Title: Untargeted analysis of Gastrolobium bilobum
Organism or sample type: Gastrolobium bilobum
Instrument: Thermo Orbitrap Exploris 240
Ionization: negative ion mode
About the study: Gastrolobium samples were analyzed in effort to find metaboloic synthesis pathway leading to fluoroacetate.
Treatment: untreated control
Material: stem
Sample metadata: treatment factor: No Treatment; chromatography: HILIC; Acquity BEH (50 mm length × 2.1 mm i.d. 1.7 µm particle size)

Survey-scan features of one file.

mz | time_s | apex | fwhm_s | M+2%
315.0723 | 111 | 2.3e6 | 1 | -
92.0070 | 112 | 1.2e6 | 2 | -
248.9605 | 113 | 9.1e5 | 4 | -
316.9480 | 113 | 6.0e5 | 3 | -
112.9856 | 113 | 1.2e7 | 4 | -
293.0491 | 113 | 3.0e6 | 3 | 2
180.9730 | 113 | 6.2e5 | 4 | -
179.0561 | 113 | 9.6e6 | 1 | 1
225.0616 | 113 | 3.5e6 | 1 | -
89.0244 | 113 | 3.0e6 | 1 | -
161.0456 | 113 | 9.8e5 | 1 | -
215.0328 | 113 | 1.1e7 | 1 | 33
162.9824 | 113 | 4.1e6 | 8 | -
242.0518 | 113 | 2.3e6 | 1 | -
362.9697 | 113 | 1.2e6 | 8 | -
118.9926 | 113 | 8.7e5 | 5 | -
61.9884 | 114 | 4.7e6 | 1 | -
299.0773 | 114 | 2.4e6 | 1 | -
229.0484 | 114 | 1.5e6 | 1 | -
299.9192 | 114 | 6.1e5 | 1 | -
231.9317 | 114 | 9.0e6 | 1 | -
187.9419 | 114 | 1.1e6 | 1 | -
232.9312 | 114 | 9.8e5 | 1 | -
113.0608 | 114 | 4.8e6 | 1 | -
397.1352 | 114 | 1.6e6 | 1 | -
517.1564 | 114 | 8.4e5 | 1 | -
173.0818 | 114 | 1.3e8 | 1 | 1
131.0714 | 114 | 4.0e7 | 1 | 1
435.1508 | 114 | 2.5e7 | 1 | -
217.0718 | 114 | 1.0e7 | 1 | -
457.1328 | 114 | 9.3e5 | 1 | -
59.0141 | 114 | 8.3e5 | 1 | -
239.0538 | 114 | 2.1e6 | 1 | -
215.0328 | 114 | 5.0e6 | 1 | -
217.0298 | 114 | 1.7e6 | 1 | -
242.0518 | 114 | 1.0e6 | 1 | -
91.0036 | 114 | 5.7e7 | 4 | 1
179.0561 | 114 | 6.6e6 | 1 | -
225.0616 | 114 | 2.9e6 | 1 | 8
293.0491 | 114 | 1.9e6 | 1 | -
